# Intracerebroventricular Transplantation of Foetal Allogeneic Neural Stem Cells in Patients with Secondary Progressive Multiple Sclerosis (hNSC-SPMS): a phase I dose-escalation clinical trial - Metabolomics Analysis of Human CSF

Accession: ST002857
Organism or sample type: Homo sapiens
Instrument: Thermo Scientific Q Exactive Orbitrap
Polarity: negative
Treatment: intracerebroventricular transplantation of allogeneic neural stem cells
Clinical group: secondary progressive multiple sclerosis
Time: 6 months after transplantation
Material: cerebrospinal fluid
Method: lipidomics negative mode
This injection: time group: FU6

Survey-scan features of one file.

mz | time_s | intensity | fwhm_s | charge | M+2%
683.0925 | 150 | 4.6e4 | 6 | - | -
171.1131 | 150 | 3.9e4 | 4 | - | -
407.2652 | 151 | 6.8e4 | 7 | - | -
302.0057 | 151 | 6.4e4 | 13 | - | -
302.0227 | 151 | 4.3e4 | 3 | - | -
222.3166 | 151 | 3.9e4 | 2 | - | -
439.0690 | 151 | 6.5e4 | 4 | - | -
140.0705 | 152 | 9.9e4 | 22 | - | -
168.1020 | 153 | 4.9e4 | 12 | - | -
433.0286 | 153 | 1.1e5 | 19 | - | -
359.0112 | 153 | 1.1e5 | 7 | - | -
212.1287 | 154 | 8.2e4 | 17 | - | -
321.0624 | 154 | 8.1e4 | 13 | - | -
253.2170 | 156 | 1.0e5 | 17 | - | -
365.2671 | 156 | 9.0e4 | 7 | - | -
736.0929 | 156 | 7.5e4 | 4 | - | -
168.0399 | 156 | 7.0e4 | 9 | - | -
417.0722 | 156 | 6.5e4 | 7 | - | -
450.0614 | 156 | 1.1e5 | 15 | - | -
649.1261 | 156 | 7.6e4 | 3 | - | -
909.1872 | 157 | 9.9e4 | 4 | - | -
149.0708 | 157 | 6.4e4 | 4 | - | -
163.0866 | 157 | 6.1e4 | 4 | - | -
583.0288 | 157 | 5.9e4 | 6 | - | -
227.0038 | 157 | 1.1e5 | 17 | - | -
849.2206 | 157 | 9.4e4 | 4 | - | -
170.1177 | 157 | 8.9e4 | 22 | - | -
154.0863 | 157 | 8.6e4 | 175 | - | -
223.1448 | 157 | 7.5e4 | 7 | - | -
242.2208 | 157 | 6.9e4 | 4 | - | -
203.0292 | 157 | 5.0e4 | 6 | - | -
195.1133 | 157 | 4.9e4 | 3 | - | -
417.3228 | 158 | 1.1e5 | 10 | - | -
279.2332 | 158 | 9.9e4 | 7 | - | -
228.1598 | 158 | 7.3e4 | 7 | - | -
525.2479 | 158 | 6.0e4 | 6 | - | -
580.0688 | 158 | 7.6e4 | 5 | - | -
303.0032 | 159 | 5.8e4 | 2 | - | -
143.0449 | 159 | 4.9e4 | 7 | - | -
153.1022 | 159 | 9.6e4 | 8 | - | -
461.3964 | 159 | 8.8e4 | 3 | - | -
223.1227 | 160 | 1.1e5 | 4 | - | -
390.3128 | 160 | 6.1e4 | 9 | - | -
167.0815 | 160 | 3.9e4 | 4 | - | -
179.0816 | 160 | 3.7e4 | 5 | - | -
531.0466 | 160 | 1.0e5 | 7 | - | -
169.0973 | 162 | 4.9e4 | 5 | - | -
598.1306 | 163 | 9.0e4 | 7 | - | -
333.1381 | 163 | 8.2e4 | 11 | - | -
397.0672 | 164 | 1.0e5 | 7 | - | -
238.6765 | 164 | 1.0e5 | 12 | - | -
371.1205 | 164 | 9.8e4 | 6 | - | -
313.6575 | 164 | 9.5e4 | 10 | - | -
226.0362 | 164 | 9.2e4 | 7 | - | -
165.2612 | 164 | 5.6e4 | 9 | - | -
179.9050 | 165 | 9.6e4 | 23 | - | -
224.6706 | 165 | 8.7e4 | 5 | - | -
223.6762 | 165 | 8.0e4 | 8 | - | -
317.0549 | 165 | 7.7e4 | 11 | - | -
312.4977 | 165 | 6.6e4 | 9 | - | -
296.5102 | 165 | 6.0e4 | 5 | - | -
477.2489 | 166 | 1.1e5 | 5 | - | -
683.0924 | 166 | 9.0e4 | 8 | - | -
242.0385 | 166 | 7.2e4 | 5 | - | -
539.0922 | 166 | 6.6e4 | 7 | - | -
149.0708 | 167 | 5.8e4 | 6 | - | -
391.0191 | 167 | 1.0e5 | 6 | - | -
171.1380 | 168 | 6.2e4 | 17 | - | -
451.0233 | 169 | 1.0e5 | 4 | - | -
185.1540 | 169 | 6.7e4 | 21 | - | -
311.2955 | 169 | 9.9e4 | 5 | - | -
338.9887 | 169 | 9.8e4 | 6 | - | -
218.0061 | 169 | 8.5e4 | 4 | - | -
202.9868 | 169 | 8.4e4 | 16 | - | -
253.2170 | 169 | 4.8e4 | 4 | - | -
908.2284 | 170 | 8.2e4 | 5 | - | -
179.0555 | 171 | 1.1e5 | 3 | - | -
567.0882 | 171 | 7.8e4 | 4 | - | -
407.2651 | 173 | 1.1e5 | 23 | - | -
226.9865 | 173 | 9.1e4 | 9 | - | -
242.1757 | 173 | 8.7e4 | 11 | - | -
232.9242 | 173 | 8.3e4 | 16 | - | -
178.0976 | 174 | 6.5e4 | 10 | - | -
822.1655 | 177 | 6.6e4 | 4 | 1 | -
157.0972 | 177 | 5.2e4 | 3 | - | -
137.0263 | 177 | 4.7e4 | 4 | - | -
380.0000 | 177 | 3.3e4 | 3 | - | -
146.9649 | 177 | 1.0e5 | 52 | - | -
168.0399 | 177 | 5.9e4 | 5 | - | -
159.9747 | 177 | 3.1e4 | 4 | - | -
227.0287 | 177 | 2.9e4 | 6 | - | -
747.3879 | 178 | 9.1e4 | 8 | - | -
165.2613 | 178 | 8.4e4 | 10 | - | -
222.6835 | 178 | 6.4e4 | 2 | - | -
239.4456 | 178 | 5.0e4 | 3 | - | -
149.1984 | 178 | 4.7e4 | 8 | - | -
211.0635 | 178 | 4.0e4 | 8 | - | -
207.1134 | 178 | 3.4e4 | 53 | - | -
164.8201 | 178 | 3.4e4 | 5 | - | -
533.1555 | 179 | 9.3e4 | 4 | 1 | -
283.7627 | 179 | 6.7e4 | 3 | - | -
351.2516 | 179 | 6.5e4 | 5 | - | -
735.0641 | 179 | 5.7e4 | 10 | - | -
425.2768 | 179 | 4.5e4 | 4 | - | -
201.9366 | 179 | 4.1e4 | 3 | - | -
358.0138 | 179 | 5.0e4 | 11 | - | -
212.1289 | 179 | 3.9e4 | 53 | - | -
197.1289 | 179 | 3.3e4 | 4 | - | -
641.1066 | 180 | 8.3e4 | 8 | - | -
806.1048 | 180 | 6.3e4 | 10 | - | -
339.3268 | 180 | 4.7e4 | 3 | - | -
467.2858 | 180 | 4.3e4 | 7 | - | -
376.0428 | 180 | 4.6e4 | 10 | - | -
163.0606 | 180 | 4.4e4 | 6 | - | -
521.8268 | 180 | 4.2e4 | 5 | - | -
739.0460 | 180 | 3.1e4 | 4 | - | -
274.9719 | 181 | 9.6e4 | 5 | - | -
453.0369 | 181 | 7.6e4 | 5 | - | -
317.0185 | 181 | 6.4e4 | 6 | - | -
642.1071 | 181 | 5.6e4 | 9 | 1 | -
703.1439 | 181 | 4.9e4 | 2 | - | -
824.1143 | 181 | 4.9e4 | 9 | - | -
704.1446 | 181 | 4.0e4 | 4 | - | -
180.1023 | 181 | 2.7e4 | 43 | - | -
539.0928 | 181 | 1.0e5 | 6 | 1 | -
415.0924 | 181 | 8.9e4 | 9 | 1 | -
1147.2761 | 181 | 8.2e4 | 3 | 1 | -
771.1161 | 181 | 7.7e4 | 11 | - | -
479.0724 | 181 | 6.8e4 | 5 | - | -
772.1162 | 181 | 6.5e4 | 7 | - | -
505.1063 | 181 | 5.7e4 | 8 | - | -
701.1653 | 181 | 5.4e4 | 5 | - | -
710.1650 | 181 | 5.3e4 | 4 | 1 | -
1206.2603 | 181 | 4.7e4 | 4 | - | -
414.9973 | 181 | 3.9e4 | 4 | - | -
306.9612 | 181 | 3.9e4 | 6 | - | -
574.1098 | 181 | 3.8e4 | 4 | - | -
1116.2093 | 181 | 3.3e4 | 4 | - | -
881.0848 | 181 | 2.5e4 | 7 | - | -
364.9859 | 181 | 2.2e4 | 3 | - | -
687.1144 | 182 | 8.8e4 | 14 | - | -
389.0943 | 182 | 7.0e4 | 4 | - | -
681.1502 | 182 | 6.4e4 | 3 | - | -
699.1489 | 182 | 6.4e4 | 6 | 1 | -
773.1145 | 182 | 5.3e4 | 8 | - | -
563.1303 | 182 | 4.9e4 | 6 | - | -
660.1362 | 182 | 4.7e4 | 3 | - | -
713.0552 | 182 | 4.3e4 | 6 | - | -
886.1124 | 182 | 4.1e4 | 17 | - | -
715.1811 | 182 | 3.0e4 | 5 | - | -
152.0049 | 182 | 2.6e4 | 5 | - | -
193.0978 | 182 | 2.6e4 | 46 | - | -
745.1913 | 183 | 8.9e4 | 6 | - | -
305.9637 | 183 | 6.7e4 | 6 | - | -
397.3321 | 183 | 6.3e4 | 5 | - | -
210.0661 | 183 | 4.8e4 | 3 | - | -
168.0363 | 183 | 4.3e4 | 4 | - | -
297.2800 | 183 | 3.6e4 | 10 | - | -
755.1326 | 183 | 1.0e5 | 4 | 1 | 35
389.0585 | 183 | 9.6e4 | 5 | - | -
831.0832 | 183 | 8.9e4 | 5 | - | -
1345.2065 | 183 | 8.7e4 | 3 | 1 | 41
717.1050 | 183 | 7.5e4 | 7 | 1 | 45
491.9976 | 183 | 5.8e4 | 5 | - | -
641.0143 | 183 | 4.7e4 | 9 | - | -
807.1031 | 183 | 4.6e4 | 6 | - | -
1207.2480 | 183 | 4.5e4 | 6 | 1 | 90
738.0923 | 183 | 4.4e4 | 8 | 1 | -
833.0824 | 183 | 4.4e4 | 8 | - | -
825.1128 | 183 | 3.6e4 | 11 | - | -
732.1179 | 184 | 2.4e4 | 6 | - | -
239.4456 | 185 | 1.9e4 | 5 | - | -
580.0706 | 185 | 7.4e4 | 11 | - | -
642.0150 | 185 | 2.7e4 | 4 | - | -
510.1196 | 186 | 2.4e4 | 8 | - | -
163.0868 | 186 | 3.6e4 | 46 | - | -
705.0980 | 186 | 2.4e4 | 4 | - | -
161.0710 | 186 | 1.5e4 | 2 | - | -
715.1258 | 187 | 4.1e4 | 4 | 1 | -
411.3482 | 187 | 3.8e4 | 10 | - | -
729.0871 | 187 | 2.3e4 | 7 | - | -
250.1562 | 187 | 1.8e4 | 46 | - | -
525.1330 | 187 | 1.6e4 | 7 | - | -
729.1422 | 187 | 9.9e4 | 6 | 1 | 50
725.1254 | 187 | 4.1e4 | 12 | - | -
685.1495 | 187 | 3.4e4 | 3 | - | -
176.0822 | 187 | 2.5e4 | 32 | - | -
769.1848 | 187 | 1.9e4 | 4 | - | -
432.1244 | 187 | 1.7e4 | 3 | - | -
205.0976 | 187 | 1.2e4 | 5 | - | -
179.0557 | 188 | 3.9e4 | 15 | - | -
387.0614 | 188 | 3.7e4 | 8 | - | -
221.1293 | 188 | 2.7e4 | 52 | - | -
954.1234 | 188 | 2.4e4 | 8 | - | -
717.1260 | 188 | 1.5e4 | 2 | - | -
625.1490 | 188 | 7.9e4 | 6 | 1 | 39
463.0606 | 188 | 3.5e4 | 4 | - | -
669.1758 | 188 | 3.1e4 | 8 | - | -
661.1255 | 188 | 2.8e4 | 3 | - | -
327.0942 | 188 | 2.6e4 | 4 | - | -
